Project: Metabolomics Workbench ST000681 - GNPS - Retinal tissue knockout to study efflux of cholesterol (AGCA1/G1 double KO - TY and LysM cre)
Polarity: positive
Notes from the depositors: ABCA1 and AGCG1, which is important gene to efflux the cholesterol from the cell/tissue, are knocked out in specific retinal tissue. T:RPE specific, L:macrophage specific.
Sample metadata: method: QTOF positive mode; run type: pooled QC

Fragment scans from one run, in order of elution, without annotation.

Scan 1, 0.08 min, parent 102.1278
strong (>30%): 60.044
medium (5-30%): 60.080
weak (<5%): 57.067 58.063

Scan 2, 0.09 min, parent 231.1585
strong (>30%): 149.022
medium (5-30%): 62.982 130.049 205.166
weak (<5%): 59.069 119.088 141.058

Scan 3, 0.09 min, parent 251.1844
strong (>30%): 59.050 149.023
medium (5-30%): 121.027 130.043 149.062 177.058 231.080 233.120 251.181
weak (<5%): 57.038 141.056 181.027 188.068 205.159 214.102

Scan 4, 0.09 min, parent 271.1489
strong (>30%): 149.023 149.061 251.191 271.148
medium (5-30%): 55.054 121.029 175.133 189.121 205.122 231.088 251.172
weak (<5%): 59.057 59.065 128.948 139.032

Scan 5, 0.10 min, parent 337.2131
strong (>30%): 59.062
medium (5-30%): 271.154 309.227 337.214
weak (<5%): 58.887 149.022 173.040 233.117 251.191 271.072 279.096 303.178 326.258

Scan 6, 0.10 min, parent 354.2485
strong (>30%): 59.051 175.132 271.154 309.232 337.224 354.246
medium (5-30%): 87.045 117.091 149.028 193.139 203.130 231.125 233.175 251.191 271.176 326.263 337.128 337.150

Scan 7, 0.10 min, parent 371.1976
strong (>30%): 59.063 309.225 337.224 354.246
medium (5-30%): 175.133 203.128 271.106 271.146 271.165 271.222 279.081 279.098 337.152 354.277 354.332 371.197
weak (<5%): 149.022 251.184

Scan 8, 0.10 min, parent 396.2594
strong (>30%): 101.060 271.152 309.225 337.217 354.250 371.200 396.256
medium (5-30%): 59.052 115.074 117.093 175.133 279.103 326.258 337.100 354.205 354.270 371.157 371.310

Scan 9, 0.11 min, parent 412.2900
strong (>30%): 59.052 87.045 175.131 309.229 337.220 354.246 371.217 371.316 395.257 396.259 412.288
medium (5-30%): 203.125 233.169 271.154 354.293 379.228 395.279 396.293

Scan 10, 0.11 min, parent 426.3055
strong (>30%): 101.060 271.149 309.234 337.222 354.244 395.269 396.259 409.278 412.290 426.304
medium (5-30%): 175.132 203.127 233.176 354.338 367.270 371.262 396.299 412.316

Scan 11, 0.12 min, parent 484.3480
strong (>30%): 395.258 396.269 426.303 440.296 453.306 467.323 470.330 484.346
medium (5-30%): 203.126 217.138 261.171 309.231 337.220 354.239 409.272 412.287 412.311 470.276

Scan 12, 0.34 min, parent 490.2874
strong (>30%): 314.159 473.236
medium (5-30%): 133.079 147.059 169.056 177.101 191.083 229.073 235.106 427.238 455.223 455.311
weak (<5%): 89.056 103.035 131.064 175.084 201.081 221.125

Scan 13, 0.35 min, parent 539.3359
strong (>30%): 473.260 490.288
medium (5-30%): 229.086 314.174 490.212
weak (<5%): 133.084 177.113 191.091 235.116 283.174 299.142 327.194 385.203 427.270 455.240 455.332 479.192 490.378

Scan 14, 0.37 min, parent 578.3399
strong (>30%): 539.266 578.345
medium (5-30%): 341.110 427.161 473.257 490.206 490.286 561.312
weak (<5%): 133.084 177.112 235.116 295.107 314.176 481.262 539.322 539.382 543.295 561.202

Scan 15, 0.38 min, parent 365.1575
strong (>30%): 365.157
medium (5-30%): 186.994 268.998 351.097
weak (<5%): 268.827 269.087 283.038 283.070 351.000 351.175

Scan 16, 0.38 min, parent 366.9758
strong (>30%): 202.969 284.972 365.158
medium (5-30%): 120.966 186.994 268.998 366.975
weak (<5%): 104.991 283.034 283.073 307.015 350.998 351.102 351.171 365.102

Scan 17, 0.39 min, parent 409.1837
strong (>30%): 409.184
medium (5-30%): 202.969 284.972 365.157
weak (<5%): 186.995 244.953 268.997 351.098 366.972 367.157 367.207

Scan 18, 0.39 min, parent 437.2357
strong (>30%): 409.184 437.232
medium (5-30%): 186.995 268.999 365.161 433.009 433.217
weak (<5%): 202.970 284.974 350.997 351.097 355.034 367.150 367.166 408.970 416.264 433.153 433.294

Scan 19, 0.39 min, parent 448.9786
strong (>30%): 284.971 409.183 437.232
medium (5-30%): 120.965 186.995 202.968 268.997 433.220 448.976
weak (<5%): 291.038 355.132 365.151 366.969 367.159 416.255 433.002 433.173 437.145

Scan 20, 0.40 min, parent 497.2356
strong (>30%): 453.210 497.235
medium (5-30%): 218.941 481.260
weak (<5%): 136.938 202.970 234.914 284.973 300.945 316.920 317.113 409.180 437.229 437.247 480.922 481.131 495.653

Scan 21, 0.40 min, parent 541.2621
strong (>30%): 497.237 541.262
medium (5-30%): 453.207 481.258
weak (<5%): 218.941 316.923 317.115

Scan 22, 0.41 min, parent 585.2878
strong (>30%): 497.235 541.262 585.286
medium (5-30%): 453.210
weak (<5%): 307.014 481.259 568.249

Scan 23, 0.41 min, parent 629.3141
strong (>30%): 541.261 585.286 629.313
medium (5-30%): 497.233 585.172
weak (<5%): 299.136 307.011 351.101 453.219 568.249

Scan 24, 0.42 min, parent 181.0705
strong (>30%): 124.050 181.072
medium (5-30%): 56.966 98.975 116.984 120.965 123.043 123.080 138.062 139.032 140.002 142.063 152.055 158.017 163.070
weak (<5%): 54.989 77.042 94.924

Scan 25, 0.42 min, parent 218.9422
strong (>30%): 136.939 195.087
medium (5-30%): 138.066 181.071 218.943
weak (<5%): 98.974 116.988 134.996 195.045

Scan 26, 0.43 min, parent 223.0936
strong (>30%): 149.022 195.086
medium (5-30%): 136.940 138.065 181.083 218.942
weak (<5%): 121.028 139.036 153.050 163.075 167.033 177.054 181.111 195.019 195.045 218.980 219.040 219.180

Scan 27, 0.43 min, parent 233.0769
strong (>30%): 149.023 181.084 195.087 233.077
medium (5-30%): 123.080 136.937 150.976 151.076 163.069 218.942 219.170 223.071 223.089 223.136
weak (<5%): 121.028 138.065 139.039 173.089

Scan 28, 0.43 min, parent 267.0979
strong (>30%): 149.021 181.086 195.085 233.079
medium (5-30%): 133.098 149.059 150.978 181.108 216.140 218.944 218.975 219.172 223.078 223.095 223.127 232.984 233.110 249.109

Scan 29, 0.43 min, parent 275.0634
strong (>30%): 195.089 233.079 267.098 267.157 275.065
medium (5-30%): 145.060 149.022 150.972 160.085 181.083 193.082 203.153 218.945 223.088 233.116 249.115 249.190 267.067

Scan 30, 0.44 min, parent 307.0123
strong (>30%): 276.103 294.112 295.014 295.117 295.153
medium (5-30%): 157.051 167.085 206.093 234.092 275.062 277.110 291.046 291.099 291.121 294.158 294.191 295.088 307.017
